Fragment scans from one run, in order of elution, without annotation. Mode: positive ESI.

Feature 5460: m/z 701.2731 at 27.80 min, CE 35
476.2350=100.0 475.2459=52.5 683.3973=17.6 551.8409=13.9 249.0883=13.6 497.1534=13.3 605.1119=10.5 453.5240=8.8 472.0696=8.0

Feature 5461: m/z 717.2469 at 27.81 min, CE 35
491.2476=100.0 391.4775=77.1 681.1718=47.1 686.5130=37.9 473.1290=29.3 490.4106=22.4

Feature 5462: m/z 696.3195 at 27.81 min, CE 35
469.2229=100.0 687.3273=93.6 679.2496=46.6

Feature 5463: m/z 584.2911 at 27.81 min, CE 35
453.2156=100.0 243.0545=81.7 437.9993=57.9 467.9540=49.6 435.4485=42.8

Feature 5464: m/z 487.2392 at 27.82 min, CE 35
261.1077=100.0 243.0551=50.4 197.1910=6.1

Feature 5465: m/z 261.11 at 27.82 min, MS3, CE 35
243.1555=100.0 128.9171=5.5

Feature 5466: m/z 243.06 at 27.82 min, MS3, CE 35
197.0977=100.0 224.9934=76.8 132.0520=15.9

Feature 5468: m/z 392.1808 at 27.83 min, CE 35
227.0780=100.0 166.0120=59.6 119.9889=8.6

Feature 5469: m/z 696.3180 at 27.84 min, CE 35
453.1816=100.0 673.7834=98.1 470.1985=79.4 469.1672=70.7 678.7021=54.1 425.1736=46.8 594.8035=30.1 418.4564=29.1 452.1416=25.2 604.3063=20.9 435.4270=20.4 679.3700=14.9 509.2749=13.7

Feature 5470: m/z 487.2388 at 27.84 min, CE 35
261.1335=100.0 243.1271=48.4 260.1897=5.5

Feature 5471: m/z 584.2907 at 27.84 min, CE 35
566.5916=100.0 358.2371=83.1 453.1464=52.1 540.0882=46.8 567.3052=34.4 521.1212=33.5 575.4736=30.0 547.9494=26.9 418.3082=24.9 557.5363=24.0 237.0450=22.6 429.3084=17.4 356.2960=13.5

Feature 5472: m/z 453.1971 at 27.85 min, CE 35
227.0906=100.0 228.0605=63.1 209.0252=10.3

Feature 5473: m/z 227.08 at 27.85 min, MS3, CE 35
209.0395=100.0 115.9636=24.6 181.0614=13.6

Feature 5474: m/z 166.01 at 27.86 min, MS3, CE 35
120.0205=100.0

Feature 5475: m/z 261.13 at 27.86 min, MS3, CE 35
243.0538=100.0 129.0697=4.2

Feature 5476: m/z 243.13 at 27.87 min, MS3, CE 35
197.0569=100.0 225.1086=60.1 132.1059=7.8

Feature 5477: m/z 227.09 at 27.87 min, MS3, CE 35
209.0444=100.0 115.9882=20.8 181.0293=13.6

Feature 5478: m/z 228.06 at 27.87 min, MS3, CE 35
210.1195=100.0 182.0644=18.2 116.9912=10.3

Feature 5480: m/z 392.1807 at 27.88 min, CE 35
227.0711=100.0 166.0122=59.4 120.0138=8.0

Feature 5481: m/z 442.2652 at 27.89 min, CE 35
230.1616=100.0

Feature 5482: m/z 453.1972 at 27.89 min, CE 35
227.0951=100.0 228.1480=49.6 210.0692=7.2

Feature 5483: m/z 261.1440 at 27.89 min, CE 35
243.0957=100.0

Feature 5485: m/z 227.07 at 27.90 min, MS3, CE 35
209.0260=100.0 116.0194=18.0 181.0406=10.7

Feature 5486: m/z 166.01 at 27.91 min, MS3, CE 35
120.0360=100.0 148.9292=11.2

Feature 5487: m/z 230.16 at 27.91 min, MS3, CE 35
213.0338=100.0 133.0073=23.3 212.2372=9.6 69.9576=9.1 115.9646=7.5

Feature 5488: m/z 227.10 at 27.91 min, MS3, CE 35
209.0827=100.0 116.0046=14.2 180.9757=12.4

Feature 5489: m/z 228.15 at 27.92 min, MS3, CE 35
210.0219=100.0 181.9794=11.7 116.9857=8.7 116.0211=7.3

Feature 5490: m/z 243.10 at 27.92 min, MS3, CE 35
197.0480=100.0 225.0469=65.0 131.9853=9.4 129.0321=6.4

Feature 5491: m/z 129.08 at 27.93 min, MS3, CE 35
83.9610=100.0 110.9961=4.7

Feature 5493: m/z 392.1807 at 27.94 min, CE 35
227.0287=100.0 166.0522=51.3 119.9517=6.9

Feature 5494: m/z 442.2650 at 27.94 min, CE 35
230.1533=100.0 213.1623=5.5

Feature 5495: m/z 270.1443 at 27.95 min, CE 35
155.9877=100.0 224.1712=87.9 252.0238=79.7 109.9337=8.6

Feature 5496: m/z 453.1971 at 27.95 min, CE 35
227.0840=100.0 228.0899=23.2 209.1099=7.4

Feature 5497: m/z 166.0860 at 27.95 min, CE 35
119.9560=100.0 148.9402=8.8

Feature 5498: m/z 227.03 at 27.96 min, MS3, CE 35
209.0587=100.0 115.9625=14.3 181.0797=11.9

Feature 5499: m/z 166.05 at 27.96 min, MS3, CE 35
119.9135=100.0 149.0126=6.5

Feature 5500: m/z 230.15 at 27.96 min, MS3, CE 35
213.0645=100.0 132.9546=26.6 212.0604=9.7 115.9392=5.0

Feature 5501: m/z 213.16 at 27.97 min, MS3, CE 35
185.0742=100.0 69.9648=26.4

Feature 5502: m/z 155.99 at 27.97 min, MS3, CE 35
109.9301=100.0

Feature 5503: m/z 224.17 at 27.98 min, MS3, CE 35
109.8968=100.0

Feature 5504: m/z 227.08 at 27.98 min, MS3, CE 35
209.1005=100.0 115.9554=18.8 180.9984=13.6

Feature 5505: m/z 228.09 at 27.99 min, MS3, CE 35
210.0761=100.0 182.0797=10.8 116.0946=10.6 117.0845=6.8

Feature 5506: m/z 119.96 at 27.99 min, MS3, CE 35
103.0640=100.0 92.9424=59.4

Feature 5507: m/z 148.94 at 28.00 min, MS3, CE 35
131.0155=100.0

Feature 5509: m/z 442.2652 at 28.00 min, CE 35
230.0852=100.0

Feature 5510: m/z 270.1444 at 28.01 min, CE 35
155.9962=100.0 252.1330=89.4 224.1313=87.4 109.9981=9.5

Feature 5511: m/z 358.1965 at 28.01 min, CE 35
227.0992=100.0 132.0475=5.6

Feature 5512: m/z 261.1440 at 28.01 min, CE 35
243.0533=100.0 129.0291=4.1

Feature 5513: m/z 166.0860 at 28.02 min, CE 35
119.9384=100.0 148.9530=9.1

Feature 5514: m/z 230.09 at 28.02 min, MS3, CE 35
213.1679=100.0 133.0077=31.0 212.2994=18.3 116.0315=8.0 70.0197=7.9

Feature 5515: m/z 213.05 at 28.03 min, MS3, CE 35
184.9897=100.0 69.8540=41.0 125.0107=38.9

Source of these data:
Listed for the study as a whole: food metagenome, blank sample
Mass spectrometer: LTQ-FT (Thermo Fisher Scientific)
This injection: food: Cheese (Parmesan); organism: food metagenome
Project: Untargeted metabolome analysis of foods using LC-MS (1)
